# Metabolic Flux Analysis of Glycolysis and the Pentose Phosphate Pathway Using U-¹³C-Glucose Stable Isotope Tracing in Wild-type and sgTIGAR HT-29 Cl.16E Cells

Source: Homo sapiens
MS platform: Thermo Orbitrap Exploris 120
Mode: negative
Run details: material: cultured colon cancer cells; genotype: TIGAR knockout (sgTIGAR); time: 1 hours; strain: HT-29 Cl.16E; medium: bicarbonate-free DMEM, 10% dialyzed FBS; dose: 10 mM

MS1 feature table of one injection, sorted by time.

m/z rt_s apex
242.0435 237 6.8e5
654.8633 237 2.2e5
85.0043 237 8.3e5
201.0255 237 1.4e6
117.0581 237 1.9e5
173.0568 238 6.6e5
92.0345 238 5.0e5
116.9725 239 4.0e5
143.9915 240 3.5e5
162.9399 240 2.9e5
116.9286 240 2.4e5
143.9915 240 3.5e5
168.9894 241 6.1e5
154.9474 241 3.0e5
172.9579 241 2.0e5
92.0345 241 5.2e5
116.9286 241 3.9e5
149.0455 241 2.9e5
89.0244 242 1.7e6
75.0088 242 5.4e5
158.9391 242 2.4e5
118.0510 242 8.0e5
228.0280 242 7.4e5
116.0717 242 4.3e5
116.9286 242 3.8e5
231.0025 243 1.2e6
139.0433 243 1.2e6
92.0345 243 5.8e5
105.0193 243 4.1e5
272.0626 243 1.8e5
149.0456 243 1.4e6
179.0561 243 4.1e5
203.9835 243 3.1e5
71.0139 243 2.8e5
84.0455 243 2.1e5
188.0096 243 9.4e5
87.0451 243 3.8e5
271.0912 243 2.7e5
182.0571 243 2.7e5
561.0483 243 2.0e5
89.0244 243 1.7e6
288.0701 243 9.8e5
304.0441 243 2.3e5
112.0404 243 2.0e5
139.0433 244 1.1e6
77.0154 244 1.7e5
131.0543 244 1.7e6
168.9893 244 7.3e5
173.0932 244 2.4e5
143.9915 245 2.5e5
128.0353 245 1.7e6
146.9660 246 7.1e5
220.0075 246 1.4e6
300.0395 246 3.9e5
293.0490 246 2.6e5
293.0216 246 2.3e5
126.0032 246 9.9e5
277.0476 246 5.2e5
224.9589 246 4.1e5
298.0005 246 2.7e5
215.0397 246 2.4e5
283.1023 246 2.2e5
347.0750 246 1.9e5
282.0265 246 1.4e6
79.9573 246 8.8e5
181.9660 246 3.5e5
580.9711 247 6.5e5
92.0345 247 5.6e5
596.9451 247 4.5e5
193.0822 247 2.9e5
288.9740 247 2.5e5
743.9417 247 2.4e5
217.9524 247 5.2e5
449.9485 247 1.9e5
139.0433 247 1.7e6
128.0354 247 1.5e6
537.0073 247 6.1e5
136.8917 247 5.6e5
558.9892 247 5.4e5
278.0565 247 3.2e5
279.0529 248 1.3e6
117.0194 248 9.3e5
411.9926 248 3.5e5
574.9635 248 2.2e5
809.0189 248 2.1e5
787.0364 248 2.1e5
499.0514 248 9.8e5
293.0328 248 5.5e5
374.0366 248 5.5e5
433.9745 248 5.0e5
133.0143 248 4.8e5
630.1208 248 3.3e5
771.0629 248 2.9e5
624.0660 248 2.7e5
755.1356 248 2.7e5
380.0914 248 2.3e5
777.1173 248 2.3e5
205.9221 248 2.2e5
646.0472 248 2.0e5
527.0881 248 1.8e5
229.9874 248 1.8e5
253.1446 248 1.7e5
521.0333 248 6.9e5
749.0804 248 3.4e5
383.1002 248 2.9e5
652.1029 248 2.8e5
135.8948 248 2.3e5
125.0137 248 1.8e5
168.9894 249 7.5e5
396.0186 249 4.9e5
230.0783 249 2.5e5
106.9808 249 2.2e5
636.1753 249 1.8e5
418.0006 249 1.2e6
125.0068 249 1.0e6
564.9973 249 7.6e5
543.0153 249 5.8e5
116.9286 249 4.6e5
727.9675 249 3.0e5
587.0260 249 2.9e5
419.9964 249 2.4e5
440.0292 249 2.2e5
119.9761 249 1.9e5
364.0919 249 1.2e6
424.0553 249 7.2e5
442.1332 249 6.1e5
125.0045 249 5.7e5
430.1102 249 5.4e5
374.0940 249 5.3e5
571.0518 249 4.8e5
347.0750 249 3.9e5
577.1067 249 3.8e5
72.0091 249 2.6e5
81.9531 249 2.1e5
241.0919 249 8.3e5
161.0456 249 6.5e5
276.0700 249 5.2e5
181.9661 249 3.8e5
101.0244 249 3.4e5
112.9225 249 2.3e5
119.0350 249 2.2e5
188.0209 249 1.9e5
116.9723 250 1.6e6
112.0517 250 1.1e6
113.0244 250 6.1e5
868.0899 250 1.4e6
294.0684 250 1.4e6
862.0350 250 8.5e5
416.0530 250 8.2e5
403.0001 250 7.0e5
365.0315 250 4.0e5
895.0183 250 8.1e5
200.9726 250 4.4e5
364.9787 250 1.8e6
127.0013 250 1.4e6
692.9907 250 1.0e6
904.0091 250 5.7e5
198.9755 251 1.6e6
528.9848 251 1.5e6
118.9695 251 1.5e6
455.0136 251 1.2e6
282.9757 251 1.1e6
96.7570 251 6.9e5
537.0167 251 1.8e6
772.9967 251 1.7e6
800.0495 251 1.4e6
203.0740 251 1.3e6
1020.0843 251 1.1e6
937.0031 251 1.1e6
921.0489 251 9.0e5
79.5606 251 1.7e6
472.0371 251 1.2e6
158.2599 251 6.9e5
619.0196 251 1.5e6
446.9817 251 1.4e6
223.0126 251 1.2e6
607.3782 251 1.1e6
447.0349 251 9.4e5
932.5284 251 7.8e5
610.9877 252 1.4e6
119.0543 252 1.2e6
365.0635 252 8.7e5
209.0043 252 6.3e5
1043.5516 252 1.7e6
390.0336 252 1.5e6
291.0074 252 1.4e6
854.9999 252 1.0e6
124.0016 252 8.8e5
137.7589 252 7.0e5
88.6722 253 8.9e5
76.2561 253 6.9e5
178.7609 253 5.2e5
701.0224 253 1.6e6
106.7838 253 1.4e6
293.0046 253 9.3e5
552.0503 253 8.0e5
591.0245 253 9.1e5
373.0105 254 1.5e6
633.0010 254 1.5e6
158.2599 254 5.2e5
